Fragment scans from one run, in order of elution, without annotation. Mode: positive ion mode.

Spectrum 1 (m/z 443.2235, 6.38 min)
VERY STRONG [>70%]: [363.311]
STRONG [30-70%]: [195.124; 364.308]
MEDIUM [10-30%]: [115.038; 178.995; 184.122; 196.127; 222.975; 239.165; 240.990; 256.164; 257.245; 269.192; 302.288; 307.266; 353.395; 363.161; 363.245; 363.882; 366.319; 387.112; 394.211; 400.988; 401.176; 425.258; 441.237; 441.279; 441.371]

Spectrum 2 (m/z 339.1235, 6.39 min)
VERY STRONG [>70%]: [142.943; 337.100]
STRONG [30-70%]: [123.940; 244.248; 253.185; 255.101; 279.149; 281.211; 324.325]
MEDIUM [10-30%]: [164.933; 252.312; 276.920; 277.151; 335.944; 337.240]

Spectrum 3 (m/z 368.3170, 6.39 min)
VERY STRONG [>70%]: [327.209; 346.223]
STRONG [30-70%]: [104.991; 161.137; 171.009; 184.887; 231.215; 239.131; 257.184; 267.227; 268.087; 274.801; 297.169; 297.845; 328.202; 329.096; 345.208; 348.801; 365.744; 366.144; 366.194; 366.235]
MEDIUM [10-30%]: [175.992; 291.260; 315.006; 326.715; 337.404]

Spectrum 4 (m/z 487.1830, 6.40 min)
VERY STRONG [>70%]: [222.975; 401.163; 485.279]
STRONG [30-70%]: [124.088; 245.995; 271.929; 273.990; 279.788; 282.210; 319.347; 339.176; 340.169; 367.150; 383.159; 384.279; 399.452; 405.279; 407.339; 419.174; 424.180; 424.220; 425.397; 444.218; 446.149; 468.795; 469.398; 469.804; 484.320]

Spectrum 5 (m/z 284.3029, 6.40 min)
VERY STRONG [>70%]: [85.059; 135.120; 227.097; 228.786; 241.104; 249.221; 257.079; 265.253]
STRONG [30-70%]: [229.741; 246.152; 247.236]

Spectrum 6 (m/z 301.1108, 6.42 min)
VERY STRONG [>70%]: [258.248]
STRONG [30-70%]: [97.106; 134.104; 144.991; 175.067; 218.840; 223.249; 229.048; 229.217; 234.916; 245.085; 246.092; 257.251; 260.039; 261.118; 265.263; 266.259; 273.892; 284.206]
MEDIUM [10-30%]: [181.207; 210.127; 232.977]
WEAK [<10%]: [160.845]

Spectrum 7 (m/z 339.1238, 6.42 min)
VERY STRONG [>70%]: [142.941; 301.142]
STRONG [30-70%]: [169.071; 277.211; 296.332; 321.181; 337.104]
MEDIUM [10-30%]: [143.054; 145.137; 207.032; 236.967; 251.302; 298.309; 301.303; 303.771; 309.219; 334.341]
WEAK [<10%]: [312.092]

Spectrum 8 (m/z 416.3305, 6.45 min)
VERY STRONG [>70%]: [297.275]
STRONG [30-70%]: [298.281]
MEDIUM [10-30%]: [95.091; 109.128; 194.190; 229.159; 244.080; 246.164; 247.280; 263.028; 266.171; 284.273; 297.100; 297.317; 297.750; 331.241; 352.154; 366.979; 370.169; 373.161; 373.230; 379.953; 386.337; 391.211; 394.200; 401.304; 413.253; 414.097]

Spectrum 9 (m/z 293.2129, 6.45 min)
VERY STRONG [>70%]: [160.133]
STRONG [30-70%]: [273.227]
MEDIUM [10-30%]: [102.066; 102.092; 128.081; 140.113; 142.125; 143.128; 161.135; 162.139; 187.055; 226.960; 231.010; 252.777; 252.926; 255.273; 273.131; 291.111]
WEAK [<10%]: [89.071; 278.897; 291.216]

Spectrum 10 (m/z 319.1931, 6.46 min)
VERY STRONG [>70%]: [236.091; 244.998; 317.119; 317.231]
STRONG [30-70%]: [209.050; 232.118; 263.080; 280.234; 317.153]
MEDIUM [10-30%]: [208.943]

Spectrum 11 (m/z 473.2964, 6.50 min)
VERY STRONG [>70%]: [207.209; 291.169; 348.890; 471.247]
STRONG [30-70%]: [129.989; 135.002; 182.089; 197.129; 241.064; 251.967; 255.209; 260.941; 276.966; 292.158; 319.201; 341.224; 365.155; 367.173; 368.134; 370.724; 372.162; 387.958; 408.205; 413.145; 425.274; 441.387; 441.755; 452.142]

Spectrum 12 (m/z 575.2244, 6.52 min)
VERY STRONG [>70%]: [462.239; 471.336]
STRONG [30-70%]: [182.097; 198.108; 237.190; 238.962; 239.078; 265.104; 283.994; 299.179; 304.986; 311.933; 315.179; 327.206; 339.219; 359.179; 371.011; 383.288; 391.198; 455.317; 455.346; 471.306; 495.392; 535.043; 537.208; 557.346; 558.211; 573.415]

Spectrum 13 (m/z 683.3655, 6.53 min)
VERY STRONG [>70%]: [135.016; 316.179; 597.318; 598.334; 647.864; 681.459]
STRONG [30-70%]: [111.044; 195.061; 201.108; 203.114; 214.182; 243.120; 247.136; 251.200; 273.980; 339.168; 359.032; 371.233; 372.166; 375.158; 375.228; 419.228; 525.877; 540.414; 601.337; 640.263; 655.341; 680.312]

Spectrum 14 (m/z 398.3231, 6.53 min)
VERY STRONG [>70%]: [309.273]
STRONG [30-70%]: [130.045; 133.062; 207.106; 213.222; 256.065; 296.298; 306.106; 306.938; 310.308; 312.134; 339.887; 394.409]
MEDIUM [10-30%]: [119.092; 135.005; 159.078; 191.105; 265.234; 290.938; 310.273; 332.959; 334.152; 336.973; 360.851; 361.101; 393.895; 395.112]

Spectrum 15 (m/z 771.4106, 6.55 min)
VERY STRONG [>70%]: [141.102; 267.136; 292.716; 318.157; 321.177; 353.200; 431.270; 523.270; 537.370; 561.380; 633.063; 648.092; 685.365; 687.348; 711.434; 768.438]
STRONG [30-70%]: [200.105; 201.080; 204.981; 215.097; 332.887; 341.209; 463.232; 479.240; 513.158; 697.459; 739.426; 767.534]

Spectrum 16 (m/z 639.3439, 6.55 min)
VERY STRONG [>70%]: [561.394]
STRONG [30-70%]: [158.028; 272.159; 303.154; 393.307; 489.418; 525.279; 539.417; 553.294; 562.403; 618.053]
MEDIUM [10-30%]: [139.081; 142.061; 155.068; 186.082; 201.989; 259.118; 267.158; 285.963; 315.027; 321.210; 343.223; 344.126; 365.242; 375.147; 513.260; 533.176; 637.311]

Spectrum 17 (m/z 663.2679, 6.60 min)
VERY STRONG [>70%]: [142.942; 161.102; 183.146; 190.932; 195.991; 239.098; 261.112; 277.135; 287.166; 350.215; 376.980; 453.345; 477.287; 496.226; 543.417; 544.393; 546.394; 583.370; 647.323]
STRONG [30-70%]: [176.024; 245.197; 283.113; 413.194; 488.345; 544.911; 629.444; 644.657; 660.393]

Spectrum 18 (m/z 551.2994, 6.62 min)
VERY STRONG [>70%]: [186.088; 199.098; 227.134; 276.241; 319.212; 330.944; 392.944; 394.286; 398.101; 475.246; 489.238; 492.160; 519.762; 549.370; 549.772]
STRONG [30-70%]: [292.297; 303.968; 303.996; 399.217; 413.190; 425.213; 425.660; 430.250; 458.870; 522.478; 528.998; 535.941; 549.323]

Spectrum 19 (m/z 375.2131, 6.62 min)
VERY STRONG [>70%]: [98.016; 205.198; 267.211; 268.273; 284.854; 365.193; 368.203; 373.265]
STRONG [30-70%]: [203.105; 290.945; 296.182; 326.913; 341.202; 356.315; 359.885; 371.406; 372.335; 373.230; 373.349]

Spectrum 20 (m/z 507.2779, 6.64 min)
VERY STRONG [>70%]: [189.116; 422.243]
STRONG [30-70%]: [117.008; 148.074; 199.093; 228.097; 244.077; 254.803; 264.800; 287.146; 291.091; 309.279; 311.818; 343.227; 343.769; 372.239; 397.181; 406.230; 418.128; 467.297; 467.835; 468.791; 470.154; 487.207; 491.936; 497.663; 504.336; 504.416]

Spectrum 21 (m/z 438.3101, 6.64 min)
VERY STRONG [>70%]: [211.986; 226.909; 228.067; 267.172; 339.315; 349.177; 376.980; 415.195; 436.211]
STRONG [30-70%]: [130.998; 132.100; 209.248; 223.142; 269.915; 270.278; 271.762; 311.277; 353.047; 375.221; 389.131; 404.283; 418.205; 419.268; 420.189; 421.295; 435.226; 436.344; 436.435]

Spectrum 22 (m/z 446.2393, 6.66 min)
VERY STRONG [>70%]: [188.102; 204.156; 303.182; 331.216; 385.161; 413.793]
STRONG [30-70%]: [84.022; 121.103; 177.103; 218.958; 250.980; 277.139; 300.954; 327.217; 351.210; 386.287; 387.171; 435.297; 435.790; 440.339; 443.330; 443.799; 444.198]

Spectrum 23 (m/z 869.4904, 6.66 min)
VERY STRONG [>70%]: [128.957; 219.144; 245.796; 287.142; 297.976; 330.141; 356.717; 382.997; 414.960; 440.928; 459.301; 502.001; 511.349; 687.244; 716.950; 780.479; 785.318; 791.755; 804.234; 827.664; 851.541; 853.452]
STRONG [30-70%]: [217.055; 234.038; 298.959; 432.011; 463.203; 670.992]

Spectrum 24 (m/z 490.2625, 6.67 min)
VERY STRONG [>70%]: [105.081; 326.215; 342.976; 425.168; 433.253; 488.262]
STRONG [30-70%]: [163.117; 270.916; 286.954; 294.178; 294.983; 302.219; 307.155; 307.183; 328.220; 359.029; 360.168; 390.066; 395.287; 406.186; 435.106; 442.245; 446.251; 475.012; 479.494; 487.311; 487.378; 488.318]

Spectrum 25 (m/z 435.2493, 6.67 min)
VERY STRONG [>70%]: [188.110; 232.130; 272.189; 331.169; 351.203; 355.298; 379.171; 400.463; 410.747; 418.356; 433.237]
STRONG [30-70%]: [193.127; 241.918; 254.152; 265.140; 268.227; 280.965; 333.174; 340.236; 340.710; 355.797; 397.177; 425.308; 432.238; 432.276; 433.132; 433.389; 435.247]

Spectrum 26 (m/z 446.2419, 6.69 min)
VERY STRONG [>70%]: [123.122; 155.142; 188.099; 215.066; 232.133; 238.882; 277.109; 309.286; 387.935; 402.265; 407.189; 427.942; 443.393; 444.347]
STRONG [30-70%]: [114.994; 169.198; 175.127; 177.177; 199.866; 311.256; 345.036; 357.951; 370.901; 384.170; 384.907; 387.179; 442.103; 443.335]

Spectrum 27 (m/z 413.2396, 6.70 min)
VERY STRONG [>70%]: [311.299]
STRONG [30-70%]: [105.862; 113.071; 124.119; 132.107; 167.146; 175.032; 177.171; 221.054; 233.071; 235.169; 266.295; 294.943; 297.279; 303.099; 322.381; 329.689; 353.264; 367.196; 371.154; 380.745; 388.237; 389.241; 410.759; 411.371]
MEDIUM [10-30%]: [366.164; 411.138; 413.245]

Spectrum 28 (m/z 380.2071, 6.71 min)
VERY STRONG [>70%]: [192.188; 215.141; 227.041; 279.223; 297.272; 314.745; 332.230; 341.212; 342.217; 343.230; 359.217; 362.206]
STRONG [30-70%]: [192.958; 348.670]

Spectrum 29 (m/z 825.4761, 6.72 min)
VERY STRONG [>70%]: [261.054; 359.028; 404.223; 411.061; 756.023; 807.499; 821.521]
STRONG [30-70%]: [231.137; 243.117; 303.188; 311.291; 315.006; 323.182; 343.175; 355.009; 370.196; 377.966; 430.382; 463.112; 491.291; 497.243; 567.811; 617.277; 656.193; 693.492; 733.616; 752.820; 822.462]

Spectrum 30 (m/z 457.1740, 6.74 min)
VERY STRONG [>70%]: [142.945; 273.184; 294.253; 340.331; 353.266; 354.282; 388.237; 391.191; 397.176; 418.921; 422.329; 436.763; 453.790; 454.312]
STRONG [30-70%]: [195.120; 279.033; 370.180; 372.174; 373.176; 386.439; 396.360; 399.329; 416.278; 432.834; 435.708; 437.308; 442.161; 451.204]

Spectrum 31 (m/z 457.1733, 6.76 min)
VERY STRONG [>70%]: [167.113; 199.152; 240.984; 253.160; 277.009; 304.931; 306.319; 377.247; 442.421; 455.322]
STRONG [30-70%]: [133.987; 195.123; 223.133; 261.183; 311.263; 328.960; 343.219; 376.285; 378.326; 379.163; 395.897; 409.139; 417.005; 433.178; 437.338]
WEAK [<10%]: [140.814]

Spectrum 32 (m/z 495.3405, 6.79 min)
VERY STRONG [>70%]: [133.090]
STRONG [30-70%]: [111.044; 118.096; 139.079; 170.074; 173.126; 213.219; 228.964; 230.064; 239.172; 257.172; 257.239; 258.247; 283.169; 303.268; 320.693; 327.208; 339.121; 347.253; 362.919; 363.313; 408.109; 438.191; 451.124; 453.167; 465.317; 472.201; 493.314]

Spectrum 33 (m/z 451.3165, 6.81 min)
VERY STRONG [>70%]: [283.175]
STRONG [30-70%]: [97.104; 143.040; 175.038; 221.134; 227.056; 238.160; 239.139; 243.052; 255.979; 257.242; 279.286; 299.165; 319.291; 320.237; 330.966; 348.192; 363.184; 364.832; 367.288; 383.211; 385.178; 385.278; 386.189; 390.998; 403.176; 418.457; 448.241]

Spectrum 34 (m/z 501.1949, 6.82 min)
VERY STRONG [>70%]: [199.152; 290.792; 380.920; 397.181; 405.052; 413.720; 439.208; 488.108; 495.256]
STRONG [30-70%]: [222.975; 223.990; 242.974; 269.013; 305.198; 353.174; 361.245; 380.147; 395.176; 411.905; 415.191; 438.204; 440.218; 442.790; 463.961; 476.206; 498.414; 499.205; 499.372]

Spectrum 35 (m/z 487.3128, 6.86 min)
VERY STRONG [>70%]: [122.099; 205.869; 353.216; 354.278; 360.157; 370.234; 396.134; 453.269; 466.167]
STRONG [30-70%]: [135.118; 165.095; 236.107; 383.188; 390.224; 401.152; 424.397; 425.878; 445.163; 446.163; 447.795; 462.265; 468.184; 469.205; 470.338; 483.087; 485.193; 485.228; 485.274]

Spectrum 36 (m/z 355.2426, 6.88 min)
VERY STRONG [>70%]: [221.741; 313.306; 335.215; 353.175; 353.276]
STRONG [30-70%]: [115.088; 203.986; 219.881; 261.173; 265.059; 296.192; 297.135; 317.186; 331.295; 333.305; 340.354; 353.309; 353.350]
MEDIUM [10-30%]: [324.077; 339.202]

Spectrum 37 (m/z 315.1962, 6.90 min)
VERY STRONG [>70%]: [289.701; 300.261]
STRONG [30-70%]: [124.029; 128.122; 141.112; 174.149; 188.113; 207.213; 208.889; 255.133; 258.127; 299.265; 313.236]
MEDIUM [10-30%]: [274.930; 312.666]

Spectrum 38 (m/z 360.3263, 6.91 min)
VERY STRONG [>70%]: [91.056; 191.025; 224.115; 233.108; 248.964; 267.286; 269.304; 281.125; 300.102; 358.211]
STRONG [30-70%]: [268.303; 270.294; 276.023; 281.258; 298.244; 305.164; 315.195; 320.337; 321.228; 326.740; 341.215; 341.301; 353.234; 358.377]
MEDIUM [10-30%]: [281.235; 324.385]
WEAK [<10%]: [112.876]

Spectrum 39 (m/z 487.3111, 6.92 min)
VERY STRONG [>70%]: [135.007; 293.950; 315.010; 396.923; 485.228; 485.295; 485.782]
STRONG [30-70%]: [158.965; 255.235; 263.106; 279.200; 306.936; 311.179; 341.265; 363.173; 384.053; 393.920; 398.209; 401.173; 420.988; 427.313; 446.369; 449.794; 459.156; 473.374; 481.296]
MEDIUM [10-30%]: [444.316; 448.132]

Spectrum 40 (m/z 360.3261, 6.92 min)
VERY STRONG [>70%]: [83.089; 91.060; 135.007; 158.973; 226.178; 269.298; 302.005; 310.292; 316.194; 323.214; 358.241]
STRONG [30-70%]: [218.826; 251.280; 262.909; 267.257; 268.299; 280.878; 281.252; 299.004; 305.216; 340.350; 341.298; 358.354]
MEDIUM [10-30%]: [226.951]

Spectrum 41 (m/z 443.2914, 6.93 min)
VERY STRONG [>70%]: [441.259]
STRONG [30-70%]: [253.312; 254.762; 302.047; 321.203; 359.972; 397.875; 400.193; 417.758; 425.324; 441.744]
MEDIUM [10-30%]: [309.987; 325.278; 326.316; 385.173; 392.342; 427.354; 441.305]
WEAK [<10%]: [131.042; 290.966]

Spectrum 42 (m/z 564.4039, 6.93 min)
VERY STRONG [>70%]: [487.365]
STRONG [30-70%]: [99.043; 165.054; 190.061; 237.243; 241.154; 271.198; 321.221; 322.213; 377.193; 397.193; 434.235; 459.165; 486.817; 501.926; 529.361; 540.337; 561.339; 562.424]
MEDIUM [10-30%]: [159.945; 174.115; 245.157; 329.191; 342.347; 488.366; 557.964; 561.499; 562.367]

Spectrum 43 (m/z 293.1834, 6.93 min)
VERY STRONG [>70%]: [160.135]
MEDIUM [10-30%]: [97.073; 158.963; 160.064; 160.805; 161.065; 161.145; 162.180; 167.108; 167.152; 177.092; 177.135; 220.147; 222.777; 229.989; 251.204; 273.217; 274.218; 291.190]
WEAK [<10%]: [276.847; 291.146]

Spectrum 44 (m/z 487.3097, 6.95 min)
VERY STRONG [>70%]: [117.071; 146.098; 199.107; 257.083; 285.923; 297.804; 383.313; 485.334]
STRONG [30-70%]: [75.101; 105.073; 223.139; 246.124; 263.862; 323.809; 339.261; 353.931; 361.083; 419.179; 421.230; 421.422; 431.280; 434.891; 435.019; 449.802; 469.339; 482.322; 485.277; 485.557]

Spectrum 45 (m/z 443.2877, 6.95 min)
VERY STRONG [>70%]: [441.254]
STRONG [30-70%]: [241.179; 295.252; 341.236; 343.227; 349.084; 349.977; 354.234; 355.171; 359.029; 385.186; 399.230; 404.124; 409.263; 418.262; 439.956; 441.435]
MEDIUM [10-30%]: [260.967; 309.279; 342.833; 371.307; 386.174; 428.309; 440.419; 441.213]

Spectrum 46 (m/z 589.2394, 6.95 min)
VERY STRONG [>70%]: [142.942; 162.097; 166.091; 230.092; 237.071; 299.948; 315.293; 349.304; 378.284; 385.080; 490.212; 521.157; 548.290; 586.355; 587.314]
STRONG [30-70%]: [135.010; 315.010; 327.208; 328.203; 381.301; 385.177; 397.300; 465.304; 522.152; 530.892; 574.919; 586.444; 587.455]

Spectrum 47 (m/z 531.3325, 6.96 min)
VERY STRONG [>70%]: [529.815]
STRONG [30-70%]: [97.975; 235.130; 252.000; 263.248; 286.246; 293.899; 305.105; 336.802; 361.234; 386.182; 401.946; 408.737; 413.960; 428.754; 446.273; 471.219; 471.519; 489.163; 491.235; 495.358; 497.328; 498.330; 513.188; 520.335; 528.597; 529.343; 529.426]

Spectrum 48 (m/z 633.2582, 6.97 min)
VERY STRONG [>70%]: [377.275; 513.376]
STRONG [30-70%]: [105.071; 130.089; 138.833; 142.946; 179.073; 211.066; 249.803; 265.102; 291.156; 330.218; 333.204; 335.190; 401.855; 470.189; 483.061; 484.891; 487.274; 514.365; 523.358; 535.616; 554.430; 566.599; 611.365; 631.099; 631.334; 631.384]

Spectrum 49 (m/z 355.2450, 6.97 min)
VERY STRONG [>70%]: [155.143; 223.011; 229.037; 257.067]
STRONG [30-70%]: [115.090; 156.838; 169.921; 211.170; 223.080; 245.229; 248.045; 281.005; 295.288; 308.154; 313.286; 314.195; 331.301; 332.224; 335.300; 335.362; 339.243; 348.958; 353.168; 353.336; 353.658]
MEDIUM [10-30%]: [321.978; 334.731; 337.029]

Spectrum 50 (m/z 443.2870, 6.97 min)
VERY STRONG [>70%]: [343.659; 423.136; 441.251]
STRONG [30-70%]: [232.179; 249.083; 257.118; 275.938; 291.268; 325.322; 331.220; 339.239; 354.238; 377.263; 381.294; 385.174; 397.126; 423.738; 425.312; 426.216; 439.459; 440.252; 441.293; 441.765]
MEDIUM [10-30%]: [232.886; 346.683; 384.206; 385.873; 409.756]

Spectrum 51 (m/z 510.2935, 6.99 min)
VERY STRONG [>70%]: [151.075; 210.116; 311.293; 507.327]
STRONG [30-70%]: [105.071; 120.107; 164.130; 168.113; 172.154; 183.101; 185.134; 191.177; 243.205; 244.078; 269.115; 307.257; 310.194; 316.953; 357.030; 373.282; 379.160; 385.182; 420.860; 430.401; 432.310; 453.341; 482.253; 495.204]

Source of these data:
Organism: Homo sapiens
Mass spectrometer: maXis
This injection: clinical group: healthy; method: electrospray ionization (positive), C18 reverse phase, maXis Impact; material: skin swab; extract: ethanol-water (1:1)
Data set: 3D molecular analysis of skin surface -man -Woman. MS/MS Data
